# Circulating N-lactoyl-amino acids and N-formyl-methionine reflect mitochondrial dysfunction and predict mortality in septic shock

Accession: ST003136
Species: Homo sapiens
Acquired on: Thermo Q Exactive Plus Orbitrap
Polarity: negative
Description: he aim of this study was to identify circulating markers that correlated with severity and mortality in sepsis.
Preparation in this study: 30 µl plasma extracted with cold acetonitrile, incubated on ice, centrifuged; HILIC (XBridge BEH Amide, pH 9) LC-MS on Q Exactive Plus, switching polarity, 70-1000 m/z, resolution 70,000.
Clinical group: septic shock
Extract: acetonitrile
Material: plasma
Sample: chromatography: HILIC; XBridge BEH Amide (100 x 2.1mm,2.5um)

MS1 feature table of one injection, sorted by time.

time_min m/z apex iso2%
4.04 125.900 3.2e4 -
4.06 539.250 9.8e5 -
4.06 188.056 7.0e5 -
4.06 243.018 6.3e5 -
4.06 227.104 4.8e5 -
4.06 656.311 4.1e5 -
4.06 544.259 4.1e5 -
4.06 261.041 3.6e5 -
4.06 116.972 2.8e5 -
4.06 443.156 2.1e5 -
4.06 566.241 1.8e5 -
4.06 156.013 1.3e5 -
4.06 459.104 6.2e4 -
4.06 221.067 4.8e4 -
4.08 87.045 7.9e5 -
4.08 541.266 6.7e5 -
4.08 216.981 4.2e5 -
4.08 627.210 4.0e5 -
4.08 147.030 3.5e5 -
4.08 303.012 1.9e5 -
4.08 209.067 1.9e5 -
4.08 262.986 1.8e5 -
4.08 285.086 1.8e5 -
4.08 319.000 1.3e5 -
4.08 259.013 1.0e5 -
4.10 131.035 7.9e5 -
4.10 257.035 6.0e5 -
4.10 217.030 4.2e5 -
4.10 281.105 3.1e5 -
4.10 277.074 2.6e5 -
4.10 339.056 1.2e5 -
4.10 280.083 1.2e5 -
4.12 196.048 7.4e5 -
4.12 222.030 7.2e5 -
4.12 356.070 7.2e5 -
4.12 424.151 7.0e5 -
4.12 174.037 6.0e5 -
4.12 93.039 5.6e5 -
4.12 246.075 5.5e5 -
4.12 185.076 5.1e5 -
4.12 399.129 4.5e5 -
4.12 335.115 4.0e5 -
4.12 207.058 3.8e5 -
4.12 227.032 2.9e5 -
4.12 146.983 2.0e5 -
4.12 224.027 2.0e5 -
4.12 126.017 2.0e5 -
4.12 217.012 1.9e5 -
4.12 279.089 1.9e5 -
4.12 117.034 1.8e5 -
4.12 135.027 1.7e5 -
4.12 245.064 1.6e5 -
4.12 220.022 1.6e5 -
4.12 276.085 1.4e5 -
4.12 146.061 1.4e5 -
4.12 304.033 1.3e5 -
4.12 243.968 9.3e4 -
4.14 207.077 9.1e5 -
4.14 101.025 5.6e5 -
4.14 74.024 4.6e5 -
4.14 118.031 3.9e5 -
4.14 114.024 3.2e5 -
4.14 399.114 2.1e5 -
4.14 683.910 1.9e5 -
4.14 72.009 1.9e5 -
4.14 295.120 1.9e5 -
4.14 144.045 1.7e5 -
4.14 115.921 1.5e5 -
4.16 92.064 8.3e5 -
4.16 627.375 7.0e5 -
4.16 117.056 5.7e5 -
4.16 215.054 5.4e5 -
4.16 473.120 5.4e5 -
4.16 103.075 4.7e5 -
4.16 267.109 4.6e5 -
4.16 607.178 4.4e5 -
4.16 88.568 3.8e5 -
4.16 196.082 3.4e5 -
4.16 89.485 3.3e5 -
4.16 359.080 2.3e5 -
4.16 218.064 2.0e5 -
4.16 523.050 2.0e5 -
4.16 389.152 1.5e5 -
4.18 465.091 9.2e5 -
4.18 288.986 7.4e5 -
4.18 185.043 5.6e5 -
4.18 501.069 5.2e5 -
4.18 291.996 2.8e5 -
4.18 287.990 2.3e5 -
4.18 471.245 1.8e5 -
4.18 273.986 1.1e5 -
4.20 270.975 3.6e5 -
4.20 427.218 2.2e5 -
4.20 280.071 2.0e5 -
4.20 235.045 1.9e5 -
4.20 244.094 1.6e5 -
4.20 129.018 1.4e5 -
4.20 221.006 1.1e5 -
4.20 192.998 1.1e5 -
4.20 229.145 9.9e4 -
4.22 103.005 3.5e5 -
4.22 383.192 3.2e5 -
4.22 336.657 1.5e5 -
4.22 331.033 1.4e5 -
4.22 100.004 9.4e4 -
4.22 265.075 6.3e4 -
4.24 797.829 4.4e5 -
4.24 833.806 3.6e5 -
4.24 190.072 2.6e5 -
4.24 280.097 2.4e5 -
4.24 339.166 2.0e5 -
4.24 212.090 1.9e5 -
4.24 129.019 1.6e5 -
4.24 940.925 1.4e5 -
4.24 173.057 1.2e5 -
4.26 86.208 7.8e5 -
4.26 223.097 3.4e5 -
4.26 906.942 2.9e5 -
4.26 296.074 2.3e5 -
4.26 86.207 1.7e5 -
4.26 317.039 1.4e5 -
4.26 272.127 9.9e4 -
4.26 319.036 3.5e4 -
4.26 216.013 3.4e4 -
4.26 148.991 2.9e4 -
4.27 865.878 7.3e5 -
4.27 868.889 2.9e5 -
4.27 295.140 2.5e5 -
4.27 431.017 1.2e5 -
4.27 125.036 9.8e4 -
4.27 182.049 7.8e4 -
4.27 821.852 7.7e4 -
4.27 115.051 7.6e4 -
4.27 122.025 7.0e4 -
4.27 259.155 6.5e4 -
4.27 188.093 6.5e4 -
4.27 860.865 5.5e4 -
4.27 161.082 5.4e4 -
4.27 203.093 4.0e4 -
4.27 114.936 3.8e4 -
4.27 187.097 3.2e4 -
4.29 233.078 9.8e5 -
4.29 91.051 6.6e5 -
4.29 143.046 6.3e5 -
4.29 879.865 4.3e5 -
4.29 906.905 3.1e5 -
4.29 92.877 2.9e5 -
4.29 859.807 2.4e5 -
4.29 818.853 2.4e5 -
4.29 525.271 1.3e5 -
4.29 275.089 1.2e5 -
4.29 861.804 7.7e4 -
4.29 92.876 6.4e4 -
4.29 193.964 6.0e4 -
4.31 271.155 7.7e5 -
4.31 253.108 3.3e5 -
4.31 153.030 3.1e5 -
4.31 304.123 1.5e5 -
4.31 401.145 1.4e5 -
4.31 119.030 1.3e5 -
4.31 103.015 1.0e5 -
4.31 244.059 6.5e4 -
4.31 353.120 4.2e4 -
4.31 178.051 3.8e4 -
4.31 207.103 3.4e4 -
4.33 490.177 4.6e5 -
4.33 227.129 4.0e5 -
4.33 574.092 2.4e5 -
4.33 251.114 2.3e5 -
4.33 327.024 1.3e5 -
4.33 306.058 9.9e4 -
4.33 257.140 9.8e4 -
4.33 534.167 8.4e4 -
4.33 410.060 7.4e4 -
4.33 156.012 7.3e4 -
4.33 580.112 7.3e4 -
4.33 233.058 5.7e4 -
4.33 174.077 5.2e4 -
4.33 329.021 4.4e4 -
4.35 294.113 8.2e5 -
4.35 73.030 6.1e5 -
4.35 85.005 6.0e5 -
4.35 147.066 2.7e5 -
4.35 857.851 2.7e5 -
4.35 212.002 1.8e5 -
4.35 124.023 1.3e5 -
4.35 309.669 1.2e5 -
4.35 269.035 1.1e5 -
4.35 184.013 1.1e5 -
4.35 589.232 9.8e4 -
4.35 168.012 9.1e4 -
4.35 394.029 7.5e4 -
4.35 412.039 6.4e4 -
4.35 527.213 5.9e4 -
4.35 427.085 5.4e4 -
4.35 295.110 4.9e4 -
4.35 210.932 3.8e4 -
4.35 140.072 3.7e4 -
4.37 140.010 2.9e5 -
4.37 223.061 1.7e5 -
4.37 254.080 1.5e5 -
4.37 207.087 1.0e5 -
4.37 97.005 9.9e4 -
4.37 916.865 8.5e4 -
4.37 200.104 7.9e4 -
4.37 271.033 5.2e4 -
4.37 205.123 4.9e4 -
4.37 325.065 4.8e4 -
4.37 249.113 3.3e4 -
4.39 146.046 8.5e5 -
4.39 376.200 7.0e5 -
4.39 269.139 6.6e5 -
4.39 231.099 5.0e5 -
4.39 613.359 4.4e5 -
4.39 415.198 1.7e5 -
4.39 165.077 1.3e5 -
4.39 154.062 1.2e5 -
4.39 393.115 8.2e4 -
4.39 318.996 7.4e4 -
4.39 798.833 7.0e4 -
4.39 527.287 6.6e4 -
4.39 753.407 6.1e4 -
4.39 981.851 4.7e4 -
4.39 158.989 4.7e4 -
4.39 349.007 4.0e4 -
4.39 430.033 3.0e4 -
4.39 116.935 2.9e4 -
4.41 225.113 5.7e5 -
4.41 217.052 4.2e5 -
4.41 247.063 3.4e5 -
4.41 925.900 3.0e5 -
4.41 895.890 2.8e5 -
4.41 244.094 2.3e5 -
4.41 216.088 2.1e5 -
4.41 158.082 1.7e5 -
4.41 277.074 1.4e5 -
4.41 220.063 1.3e5 -
4.41 216.056 1.2e5 -
4.41 246.067 1.1e5 -
4.41 223.009 1.0e5 -
4.41 261.029 9.2e4 -
4.41 234.023 8.1e4 -
4.41 253.019 6.9e4 -
4.41 171.103 6.2e4 -
4.41 389.021 5.7e4 -
4.41 156.067 5.2e4 -
4.41 363.105 4.7e4 -
4.41 181.123 4.4e4 -
4.41 254.989 4.0e4 -
4.41 939.853 3.9e4 -
4.41 148.040 3.6e4 -
4.41 219.066 3.5e4 -
4.43 833.806 2.3e5 30
4.43 212.091 1.8e5 -
4.43 197.049 9.5e4 -
4.43 240.975 7.7e4 -
4.43 879.832 7.5e4 -
4.43 138.023 6.9e4 -
4.43 265.044 6.5e4 -
4.43 170.081 5.0e4 -
4.43 204.998 4.5e4 -
4.43 855.787 3.6e4 -
4.43 207.004 3.2e4 -
4.45 128.072 6.2e5 -
4.45 267.124 3.0e5 -
4.45 233.026 1.7e5 -
4.45 176.994 1.0e5 -
4.45 235.023 7.7e4 -
4.45 201.038 7.4e4 -
4.45 172.062 6.9e4 -
4.45 219.078 6.5e4 -
4.45 265.019 6.5e4 -
4.45 257.070 5.1e4 -
4.45 130.038 4.3e4 -
4.45 347.023 3.1e4 -
4.45 148.984 2.9e4 -
4.47 165.005 2.2e5 -
4.47 223.098 1.8e5 -
4.47 212.024 7.5e4 -
4.47 300.084 7.0e4 -
4.47 335.650 6.9e4 -
4.47 146.082 6.1e4 -
4.47 74.962 5.6e4 -
4.49 161.065 4.7e5 -
4.49 181.010 3.4e5 -
4.49 152.996 3.0e5 -
4.49 134.895 2.2e5 -
4.49 936.916 1.9e5 -
4.49 204.971 1.0e5 -
4.49 182.044 9.3e4 -
4.49 242.065 8.2e4 -
4.49 181.037 8.0e4 -
4.49 222.937 6.3e4 -
4.49 194.046 4.9e4 -
4.49 286.974 4.9e4 -
4.49 220.945 4.1e4 -
4.49 245.039 3.6e4 -
4.49 198.976 3.1e4 -
4.49 149.054 3.1e4 -
4.49 142.996 3.1e4 -
4.51 260.023 5.5e5 -
4.51 116.929 4.3e5 -
4.51 381.152 2.8e5 -
4.51 211.082 2.7e5 -
4.51 116.973 2.7e5 -
4.51 249.079 2.2e5 -
4.51 223.020 1.7e5 -
4.51 92.928 1.3e5 -
4.51 118.970 1.0e5 -
4.51 328.985 7.3e4 -
4.51 117.929 6.5e4 -
4.51 280.104 5.4e4 -
4.51 156.965 4.1e4 -
4.51 182.989 3.9e4 -
4.51 200.986 3.9e4 -
4.51 262.955 3.8e4 -
4.51 238.968 3.2e4 -
4.54 84.951 5.5e5 -
4.54 311.116 4.9e5 -
4.54 283.078 4.5e5 -
4.54 309.100 3.7e5 -
4.54 99.007 3.3e5 -
4.54 93.046 2.8e5 -
4.54 124.002 2.7e5 -
4.54 370.136 2.5e5 -
4.54 304.044 2.0e5 -
4.54 282.005 2.0e5 -
4.54 246.981 1.6e5 -
4.54 220.083 1.4e5 -
4.54 100.077 1.4e5 -
4.54 100.986 9.9e4 -
4.54 263.013 9.9e4 -
4.54 252.089 9.2e4 -
4.54 94.925 9.1e4 -
4.54 215.129 8.9e4 -
4.54 126.056 8.5e4 -
4.54 106.041 8.4e4 -
4.54 194.906 8.3e4 -
4.54 308.104 7.4e4 -
4.54 194.067 7.0e4 -
4.54 248.082 6.7e4 -
4.54 234.976 6.3e4 -
4.54 305.024 6.1e4 -
4.54 306.041 6.1e4 -
4.54 380.137 5.7e4 -
4.54 157.037 4.1e4 -
4.54 200.043 4.0e4 -
4.54 345.016 3.9e4 -
4.54 164.978 3.7e4 -
4.54 119.947 3.7e4 -
4.54 146.966 3.5e4 -
4.54 365.157 3.5e4 -
4.54 156.998 3.3e4 -
4.56 279.089 5.5e5 -
4.56 142.051 3.7e5 -
4.56 150.040 2.6e5 -
4.56 337.126 2.5e5 -
4.56 138.017 2.1e5 -
4.56 230.047 2.0e5 -
4.56 300.112 2.0e5 -
4.56 233.057 1.6e5 -
4.56 188.036 1.4e5 -
4.56 198.038 1.4e5 -
4.56 176.057 1.3e5 -
4.56 278.093 1.3e5 -
4.56 173.994 1.3e5 -
4.56 467.157 1.3e5 -
4.56 206.002 1.0e5 -
4.56 235.063 9.9e4 -
4.56 193.035 8.5e4 -
4.56 162.049 3.0e4 -
4.56 227.005 2.9e4 -
4.58 77.021 9.7e5 -
4.58 365.120 7.7e5 -
4.58 258.075 7.6e5 30
4.58 369.134 4.0e5 -
4.58 367.136 3.5e5 -
4.58 340.125 3.2e5 -
4.58 127.023 1.9e5 -
4.58 342.141 1.5e5 -
4.58 203.037 1.5e5 -
4.58 239.093 1.4e5 -
4.58 173.026 1.2e5 -
4.58 534.167 1.1e5 -
4.58 120.997 8.7e4 -
4.58 339.141 7.6e4 -
4.58 625.154 6.6e4 -
4.58 310.108 5.9e4 -
4.58 237.077 5.7e4 -
4.58 211.098 5.1e4 -
4.58 94.030 2.9e4 -
4.60 102.020 9.0e5 -
4.60 222.098 5.9e5 -
4.60 82.030 5.7e5 -
4.60 434.021 4.2e5 9
4.60 371.149 1.9e5 -
4.60 498.014 8.5e4 -
4.60 339.110 7.7e4 -
4.60 466.149 7.1e4 -
4.60 451.988 6.8e4 -
